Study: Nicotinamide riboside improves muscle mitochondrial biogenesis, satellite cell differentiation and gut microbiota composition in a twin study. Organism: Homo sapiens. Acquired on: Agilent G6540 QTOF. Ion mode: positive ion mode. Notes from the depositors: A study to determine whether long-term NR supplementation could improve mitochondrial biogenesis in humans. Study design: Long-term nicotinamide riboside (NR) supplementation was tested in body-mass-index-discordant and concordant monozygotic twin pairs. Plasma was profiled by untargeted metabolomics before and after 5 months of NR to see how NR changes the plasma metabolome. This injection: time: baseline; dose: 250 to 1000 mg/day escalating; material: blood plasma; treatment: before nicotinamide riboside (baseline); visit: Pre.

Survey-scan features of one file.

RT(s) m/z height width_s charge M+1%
191 114.091 4.7e2 7 - -
191 538.538 4.0e2 16 - -
191 214.179 3.8e2 3 - -
191 224.129 6.0e2 7 - -
191 226.108 4.6e2 4 - -
191 386.121 3.8e2 7 - -
192 577.517 4.6e2 4 - -
192 206.193 4.5e2 4 - -
192 440.386 4.1e2 3 - -
192 195.148 4.0e2 11 - -
192 144.102 2.1e3 5 1 12
192 575.502 8.4e2 7 1 50
192 257.224 6.3e2 4 - -
192 746.562 4.9e2 11 - -
192 688.521 4.3e2 15 - -
192 234.223 4.1e2 7 - -
193 174.124 4.2e2 9 - -
194 237.232 5.7e2 21 - -
194 60.080 5.4e2 5 - -
194 145.075 4.8e2 5 - -
194 378.322 4.6e2 13 - -
194 281.090 4.8e2 4 - -
195 230.187 1.5e3 5 - -
195 239.150 7.1e2 7 - -
195 466.294 6.6e2 10 - -
195 659.511 4.7e2 18 - -
196 274.874 9.2e2 2 - -
196 190.912 9.1e2 3 - -
196 112.896 7.1e2 2 - -
196 213.144 4.2e2 7 - -
196 358.833 1.7e3 2 - -
196 701.410 9.5e2 6 1 45
196 422.303 7.4e2 9 - -
196 208.170 5.1e2 7 - -
196 731.138 5.0e2 4 - -
196 442.796 5.0e2 3 - -
196 959.956 4.9e2 3 - -
197 612.715 4.6e2 3 - -
197 628.691 1.9e3 8 - -
197 189.053 7.8e2 5 - -
197 795.618 6.0e2 7 - -
197 266.151 5.5e2 7 - -
197 837.594 4.2e2 6 - -
198 796.613 2.3e3 7 - -
198 712.651 2.0e3 7 1 15
198 1382.345 1.6e3 6 - -
198 156.042 1.6e3 9 - -
198 1298.382 1.5e3 7 1 65
198 1006.522 9.6e2 4 - -
198 1005.518 8.8e2 6 - -
198 357.239 7.8e2 5 - -
198 1131.953 5.6e2 3 - -
198 920.564 4.8e2 4 - -
198 1176.436 4.3e2 4 - -
199 1046.499 2.4e3 6 1 52
199 1216.418 2.3e3 6 1 37
199 1468.304 1.9e3 6 1 41
199 445.292 1.3e3 9 - -
199 385.271 1.3e3 9 - -
199 547.360 1.2e3 7 1 51
199 966.532 1.2e3 6 - -
199 1554.268 1.1e3 6 - -
199 1466.303 1.0e3 6 1 64
199 1089.476 1.0e3 6 1 99
199 489.315 8.3e2 9 - -
199 577.370 7.6e2 7 - -
199 1425.324 5.8e2 6 - -
199 1594.248 5.1e2 6 - -
199 603.522 4.9e2 8 - -
199 1172.438 4.9e2 6 - -
199 1174.943 4.7e2 6 2 146
199 1304.378 4.7e2 6 - -
199 503.335 1.9e3 8 1 31
199 1130.459 1.8e3 7 1 58
199 401.266 1.3e3 9 - -
199 591.387 1.1e3 7 - -
199 798.613 1.0e3 6 - -
199 1173.442 9.9e2 6 1 88
199 921.553 8.2e2 6 - -
199 1553.267 7.1e2 6 - -
199 416.286 6.7e2 9 - -
199 1004.517 6.6e2 6 - -
199 1341.361 6.4e2 6 1 103
199 1509.285 5.9e2 5 1 91
199 1551.267 5.4e2 5 - -
199 1472.297 4.7e2 4 - -
199 1428.318 4.6e2 5 - -
199 1384.847 4.5e2 4 - -
199 227.155 4.3e2 8 - -
199 1426.822 4.0e2 2 2 196
200 1214.420 1.7e3 7 1 60
200 963.539 1.1e3 6 - -
200 711.657 4.4e2 6 - -
200 1384.342 1.9e3 7 1 52
200 1383.343 8.4e2 6 - -
200 1257.402 8.3e2 5 1 112
200 517.350 8.1e2 8 - -
200 546.729 6.9e2 8 - -
200 233.078 5.2e2 9 - -
200 920.556 4.6e2 4 - -
201 460.768 2.4e3 7 - -
201 374.809 2.2e3 7 - -
201 1552.265 1.4e3 6 - -
201 1050.494 1.1e3 7 - -
201 882.573 9.9e2 7 - -
201 965.536 6.9e2 6 - -
201 1595.248 6.4e2 6 - -
201 543.735 6.2e2 7 - -
201 922.556 5.9e2 7 - -
201 923.558 5.6e2 5 - -
201 1512.289 4.7e2 5 - -
201 417.279 4.5e2 6 - -
201 1220.409 4.2e2 3 - -
201 1555.270 3.9e2 5 1 105
202 459.309 2.2e3 8 1 36
202 415.282 2.0e3 10 - -
202 371.255 1.7e3 9 - -
202 429.298 1.6e3 9 - -
202 533.346 1.0e3 6 - -
202 489.320 9.8e2 8 1 42
202 376.807 8.4e2 7 - -
202 630.690 7.1e2 7 - -
202 1343.363 7.1e2 6 - -
202 294.844 6.0e2 7 - -
202 621.398 4.8e2 8 - -
202 473.323 9.4e2 9 1 47
202 635.413 8.3e2 8 - -
202 561.376 6.1e2 6 - -
202 576.494 4.5e2 7 - -
203 592.388 6.3e2 2 - -
203 679.439 4.4e2 7 - -
203 386.274 4.0e2 8 - -
203 280.819 1.7e3 2 - -
203 266.154 9.0e2 2 - -
203 157.133 4.3e2 6 - -
204 125.107 1.6e3 5 - -
204 262.253 6.8e2 3 - -
204 357.241 6.3e2 4 - -
204 430.301 6.2e2 3 - -
205 861.568 1.6e3 2 - -
205 880.501 1.6e3 2 - -
205 859.572 1.5e3 2 - -
205 198.127 1.5e3 5 - -
205 842.637 1.4e3 2 - -
205 863.566 1.1e3 2 - -
205 884.495 1.1e3 3 - -
205 878.503 1.1e3 2 - -
205 924.358 1.0e3 4 - -
205 920.362 9.7e2 3 - -
205 905.430 9.3e2 3 - -
205 901.433 9.3e2 3 - -
205 903.429 9.2e2 6 - -
205 284.296 9.1e2 5 - -
205 899.433 8.4e2 2 - -
205 964.220 7.6e2 3 - -
205 377.325 7.0e2 8 - -
205 886.497 5.0e2 3 - -
205 131.161 4.9e2 4 - -
205 1006.077 2.3e3 3 - -
205 376.298 2.2e3 4 - -
205 166.087 2.1e3 4 - -
205 1010.069 2.1e3 3 - -
205 1008.074 1.9e3 3 - -
205 959.966 1.9e3 4 - -
205 838.642 1.7e3 2 - -
205 840.640 1.5e3 2 - -
205 836.647 1.5e3 2 - -
205 819.711 1.3e3 2 - -
205 1004.079 1.1e3 3 - -
205 966.221 1.1e3 3 - -
205 882.498 1.0e3 4 - -
205 857.575 1.0e3 2 - -
205 340.685 1.0e3 12 - -
205 55.989 9.5e2 4 - -
205 985.150 9.4e2 4 - -
205 786.274 8.7e2 4 - -
205 782.281 8.1e2 3 - -
205 796.785 8.0e2 2 - -
205 987.146 7.8e2 3 - -
205 784.280 7.7e2 4 - -
205 945.286 7.4e2 5 - -
205 926.353 7.0e2 4 - -
205 638.411 6.8e2 4 - -
205 788.274 6.2e2 2 - -
205 266.222 6.1e2 9 - -
205 941.293 5.9e2 4 - -
205 947.281 5.6e2 6 - -
205 798.781 5.6e2 3 - -
205 983.150 5.4e2 3 - -
205 1233.865 5.3e2 2 - -
205 425.365 4.8e2 5 - -
205 237.232 4.8e2 5 - -
205 962.221 4.3e2 4 - -
205 949.280 4.2e2 4 - -
206 338.688 2.3e3 13 - -
206 260.761 2.2e3 13 - -
206 334.693 2.2e3 12 - -
206 188.826 1.9e3 15 - -
206 264.756 1.8e3 5 - -
206 560.485 1.8e3 4 - -
